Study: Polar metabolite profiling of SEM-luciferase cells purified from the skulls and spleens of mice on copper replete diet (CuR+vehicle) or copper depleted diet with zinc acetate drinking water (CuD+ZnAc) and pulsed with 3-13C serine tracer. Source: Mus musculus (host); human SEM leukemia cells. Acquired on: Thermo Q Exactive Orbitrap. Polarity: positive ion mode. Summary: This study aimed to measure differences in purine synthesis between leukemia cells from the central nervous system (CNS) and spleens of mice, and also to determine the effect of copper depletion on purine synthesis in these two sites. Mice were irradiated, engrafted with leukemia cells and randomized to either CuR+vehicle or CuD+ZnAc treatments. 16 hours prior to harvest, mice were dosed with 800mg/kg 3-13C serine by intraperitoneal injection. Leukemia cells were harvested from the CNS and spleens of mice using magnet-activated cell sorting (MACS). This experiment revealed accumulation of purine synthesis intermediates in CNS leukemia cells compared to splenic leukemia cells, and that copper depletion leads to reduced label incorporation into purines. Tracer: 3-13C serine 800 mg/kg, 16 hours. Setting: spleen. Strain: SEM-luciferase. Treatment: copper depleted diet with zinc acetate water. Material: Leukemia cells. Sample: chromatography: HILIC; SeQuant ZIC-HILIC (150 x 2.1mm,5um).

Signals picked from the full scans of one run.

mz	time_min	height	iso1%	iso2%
124.112	0.09	1.3e5	-	-
179.034	0.13	7.4e4	-	-
274.902	0.19	2.4e5	-	-
196.132	0.19	8.8e4	-	-
142.086	0.23	8.9e4	-	-
753.376	0.25	1.1e5	-	-
356.227	0.25	1.0e5	-	-
368.149	0.27	9.7e4	-	-
80.165	0.27	8.8e4	-	-
213.096	0.29	9.0e4	-	-
184.072	0.29	8.7e4	-	-
180.174	0.29	7.9e4	-	-
115.050	0.31	1.2e5	-	-
156.076	0.31	1.0e5	-	-
312.263	0.31	8.6e4	-	-
449.340	0.31	8.6e4	-	-
254.169	0.31	7.5e4	-	-
340.866	0.33	1.2e5	-	-
309.215	0.33	1.2e5	-	-
174.112	0.33	1.0e5	-	-
411.335	0.33	9.8e4	-	-
312.114	0.33	8.6e4	-	-
445.309	0.35	1.1e5	-	-
208.131	0.35	9.6e4	-	-
283.181	0.35	9.5e4	-	-
169.133	0.35	8.7e4	-	-
147.116	0.35	8.3e4	-	-
303.216	0.35	8.1e4	-	-
440.917	0.37	1.1e5	-	-
284.212	0.37	1.1e5	-	-
374.343	0.37	1.0e5	-	-
316.198	0.37	9.0e4	-	-
168.065	0.37	8.7e4	-	-
240.155	0.37	8.6e4	-	-
314.184	0.37	8.5e4	-	-
140.106	0.37	8.1e4	-	-
270.235	0.39	9.2e4	-	-
143.081	0.39	9.1e4	-	-
236.106	0.39	8.8e4	-	-
149.059	0.41	1.0e5	-	-
123.116	0.43	1.1e5	-	-
272.177	0.43	1.0e5	-	-
147.080	0.43	9.0e4	-	-
98.071	0.45	7.7e5	-	-
647.481	0.45	2.1e5	-	-
170.153	0.45	9.8e4	-	-
163.075	0.45	9.6e4	-	-
137.095	0.45	9.3e4	-	-
154.049	0.45	9.2e4	-	-
651.437	0.45	9.2e4	-	-
476.277	0.45	9.0e4	-	-
80.166	0.45	9.0e4	-	-
184.169	0.45	8.9e4	-	-
136.075	0.45	7.7e4	-	-
388.250	0.47	9.0e4	-	-
226.140	0.47	6.8e4	-	-
527.401	0.49	9.4e4	-	-
311.257	0.49	8.6e4	-	-
186.112	0.49	8.6e4	-	-
256.148	0.49	8.2e4	-	-
193.143	0.49	7.6e4	-	-
290.874	0.51	1.2e5	-	-
98.071	0.54	8.0e5	-	-
360.221	0.54	9.3e4	-	-
150.112	0.54	8.0e4	-	-
408.346	0.56	1.2e5	-	-
313.273	0.56	1.2e5	-	-
114.127	0.56	8.2e4	-	-
259.080	0.56	8.1e4	-	-
278.238	0.58	2.4e5	-	-
448.264	0.58	9.4e4	-	-
502.213	0.58	7.6e4	-	-
427.400	0.60	1.0e5	-	-
224.125	0.60	9.1e4	-	-
140.106	0.60	8.3e4	-	-
472.334	0.64	1.1e5	-	-
504.330	0.64	8.7e4	-	-
750.525	0.64	7.0e4	-	-
299.062	0.66	1.1e5	-	-
188.127	0.66	1.0e5	-	-
135.080	0.66	7.4e4	-	-
95.060	0.68	8.7e4	-	-
314.184	0.68	8.5e4	-	-
136.075	0.70	9.1e4	-	-
476.277	0.70	8.7e4	-	-
334.281	0.70	8.5e4	-	-
238.175	0.72	1.0e5	-	-
103.086	0.74	7.7e5	-	-
119.081	0.74	5.6e5	-	-
87.055	0.74	1.5e5	-	-
225.193	0.74	1.1e5	-	-
312.114	0.74	1.0e5	-	-
196.132	0.74	1.0e5	-	-
651.437	0.76	1.1e5	-	-
725.458	0.76	9.3e4	-	-
115.050	0.76	9.3e4	-	-
448.206	0.76	8.6e4	-	-
220.130	0.76	8.5e4	-	-
312.263	0.76	8.0e4	-	-
274.157	0.78	9.9e4	-	-
